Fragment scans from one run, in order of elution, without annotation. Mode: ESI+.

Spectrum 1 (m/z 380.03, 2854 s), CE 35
m/z (Th)  I(rel)
311.94  1000

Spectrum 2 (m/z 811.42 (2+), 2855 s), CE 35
m/z (Th)  I(rel)
665.78  46
666.47  122
680.14  468
680.99  105
722.98  118
736.67  1000
737.45  230
788.17  179
789.07  75
793.24  63
794.05  61
801.77  41
1065.46  68
1066.54  57
1164.52  132
1165.56  161
1166.56  48
1221.62  47
1222.60  56

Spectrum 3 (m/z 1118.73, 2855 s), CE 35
m/z (Th)  I(rel)
588.65  130
602.32  233
606.24  58
666.42  129
704.39  82
753.41  113
761.78  75
782.62  269
799.46  320
843.74  205
861.88  104
876.51  72
906.66  150
910.54  694
912.77  217
916.77  86
944.32  75
946.41  111
964.72  101
971.78  366
985.85  90
990.77  133
1008.30  572
1008.90  111
1013.66  172
1020.42  480
1021.38  115
1059.58  202
1060.58  169
1062.76  127
1074.76  84
1075.85  127
1080.53  176
1082.77  173
1089.71  61
1091.69  1000

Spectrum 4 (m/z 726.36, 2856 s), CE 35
m/z (Th)  I(rel)
327.31  88
375.17  75
445.33  61
455.13  56
496.31  48
521.41  73
545.37  45
559.29  73
575.48  74
585.44  219
608.29  399
609.38  1000
613.66  158
622.66  71
627.21  425
627.92  141
628.62  83
633.91  49
640.13  108
681.54  135
689.81  174
694.48  210
698.12  85
708.37  215

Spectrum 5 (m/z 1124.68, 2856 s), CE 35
m/z (Th)  I(rel)
995.63  64
1065.60  544
1066.64  1000
1105.62  114
1106.64  227

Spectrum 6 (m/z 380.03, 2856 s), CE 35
m/z (Th)  I(rel)
311.90  1000

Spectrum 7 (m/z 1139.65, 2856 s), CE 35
m/z (Th)  I(rel)
1081.57  1000
1121.58  396

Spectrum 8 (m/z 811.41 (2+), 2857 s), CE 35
m/z (Th)  I(rel)
665.83  45
666.60  106
680.12  505
681.02  112
722.30  42
723.07  92
728.52  41
736.68  1000
737.49  273
788.18  147
788.95  56
793.16  73
793.89  54
1065.54  51
1066.48  43
1164.52  136
1165.58  156
1166.60  43
1221.61  55
1222.54  49

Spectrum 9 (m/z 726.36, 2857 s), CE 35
m/z (Th)  I(rel)
309.47  62
351.40  124
545.23  54
585.41  90
590.30  50
605.69  41
608.23  731
609.33  1000
610.35  57
612.42  43
613.74  76
624.40  41
627.48  197
628.28  159
641.13  60
651.57  124
657.38  58
707.14  180
708.55  86

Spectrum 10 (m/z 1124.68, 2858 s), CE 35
m/z (Th)  I(rel)
994.53  57
995.61  71
1065.63  767
1066.63  1000
1105.62  199
1106.62  267

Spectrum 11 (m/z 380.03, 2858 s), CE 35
m/z (Th)  I(rel)
311.97  1000

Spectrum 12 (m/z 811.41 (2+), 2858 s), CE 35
m/z (Th)  I(rel)
666.22  153
680.14  481
681.02  129
722.69  120
727.94  65
736.66  1000
737.41  264
788.41  236
793.38  78
801.70  46
1065.56  65
1066.55  59
1164.56  128
1165.51  142
1221.51  56
1222.52  58

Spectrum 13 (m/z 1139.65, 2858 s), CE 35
m/z (Th)  I(rel)
1081.56  1000
1121.62  351

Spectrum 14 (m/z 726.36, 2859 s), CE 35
m/z (Th)  I(rel)
298.24  209
362.56  63
379.01  45
388.08  59
437.00  43
439.63  71
441.91  76
460.45  76
463.00  92
479.40  103
488.00  88
495.40  198
509.32  50
511.08  63
513.25  156
577.18  82
579.84  170
585.63  178
608.31  888
609.32  1000
610.50  80
625.20  212
627.36  661
628.52  485
645.35  158
649.31  64
665.74  69
666.58  163
675.23  268
679.31  75
682.11  142
689.27  132
707.60  440
708.59  639
709.80  65
726.50  47

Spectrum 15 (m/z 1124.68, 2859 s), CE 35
m/z (Th)  I(rel)
994.56  62
995.60  77
1065.64  596
1066.63  1000
1105.69  148
1106.75  236

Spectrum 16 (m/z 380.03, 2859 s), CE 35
m/z (Th)  I(rel)
311.89  1000

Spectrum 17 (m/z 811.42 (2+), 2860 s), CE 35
m/z (Th)  I(rel)
665.86  76
666.59  77
679.77  154
680.48  422
722.37  64
723.20  99
736.65  1000
737.48  308
788.22  148
789.07  74
793.67  94
802.03  81
1065.49  50
1066.51  62
1164.54  113
1165.55  143
1166.67  58
1221.57  45
1222.58  83

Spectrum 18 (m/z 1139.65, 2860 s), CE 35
m/z (Th)  I(rel)
1010.57  44
1081.57  1000
1121.60  382

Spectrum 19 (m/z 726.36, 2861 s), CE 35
m/z (Th)  I(rel)
291.27  68
394.44  43
470.13  47
500.48  81
515.51  94
524.74  113
527.39  153
529.19  46
551.37  84
575.63  53
608.42  976
609.18  1000
611.74  62
613.17  52
614.35  87
627.39  323
628.75  146
672.19  105
689.26  84
707.41  138
710.76  45

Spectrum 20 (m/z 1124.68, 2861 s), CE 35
m/z (Th)  I(rel)
994.59  75
995.66  73
1038.68  42
1065.65  978
1066.65  1000
1105.66  236
1106.66  240

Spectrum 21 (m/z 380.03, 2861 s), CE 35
m/z (Th)  I(rel)
311.89  1000

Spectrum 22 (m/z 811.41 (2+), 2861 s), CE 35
m/z (Th)  I(rel)
666.06  152
679.82  251
680.61  338
722.67  147
736.62  1000
737.47  187
788.16  151
793.49  82
801.75  68
1065.40  70
1066.48  65
1164.55  162
1165.58  133
1221.66  58
1222.56  41

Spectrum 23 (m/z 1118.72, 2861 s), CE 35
m/z (Th)  I(rel)
476.16  105
570.39  138
603.18  273
653.24  178
663.70  103
668.54  198
678.44  169
707.06  144
722.33  283
763.51  371
778.77  308
799.54  433
833.60  803
861.63  281
877.45  625
879.62  177
910.61  99
914.56  165
920.73  179
928.76  160
949.00  250
963.00  159
971.63  641
990.68  190
1000.40  163
1007.99  207
1008.81  408
1025.93  256
1050.09  362
1061.09  173
1061.94  330
1075.53  95
1088.65  158
1089.70  691
1091.11  889
1091.90  1000

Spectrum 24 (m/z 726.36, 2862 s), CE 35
m/z (Th)  I(rel)
313.45  73
317.39  43
348.14  118
367.29  55
401.13  49
407.14  64
527.43  81
576.56  55
585.56  81
586.71  41
595.68  70
608.36  359
609.43  1000
627.30  331
628.51  223
634.41  51
637.14  47
640.38  64
694.84  148
707.32  296
708.34  183

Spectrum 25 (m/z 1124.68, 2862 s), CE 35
m/z (Th)  I(rel)
994.61  79
995.68  58
1065.63  901
1066.62  1000
1096.68  42
1105.63  212
1106.64  234

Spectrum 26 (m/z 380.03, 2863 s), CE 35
m/z (Th)  I(rel)
311.96  1000

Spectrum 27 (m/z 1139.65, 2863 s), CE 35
m/z (Th)  I(rel)
1010.50  40
1081.61  1000
1121.60  418

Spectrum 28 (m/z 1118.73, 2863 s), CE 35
m/z (Th)  I(rel)
521.67  912
602.49  513
609.73  409
638.79  115
696.79  467
715.50  335
721.67  145
751.50  145
763.74  145
782.16  95
783.38  748
785.17  152
799.62  357
831.15  188
833.33  327
840.77  116
877.17  199
896.16  90
897.01  661
902.80  225
909.61  439
910.39  331
914.67  212
948.76  343
962.85  525
970.08  88
995.48  182
1004.62  164
1006.79  136
1007.79  431
1034.36  219
1047.11  378
1090.72  219
1091.67  1000
1101.49  708

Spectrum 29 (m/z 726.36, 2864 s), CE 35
m/z (Th)  I(rel)
274.50  80
357.27  79
431.31  45
447.19  42
517.19  61
539.30  83
584.13  80
585.07  62
585.77  274
587.51  43
590.04  52
595.54  41
596.28  71
608.24  448
609.19  1000
613.41  183
627.38  287
628.46  162
641.21  164
666.22  53
694.10  100
707.33  392
708.25  262
709.13  103

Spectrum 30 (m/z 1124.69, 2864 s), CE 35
m/z (Th)  I(rel)
994.58  52
995.61  68
1038.59  41
1065.61  560
1066.62  1000
1096.64  42
1105.70  119
1106.68  228
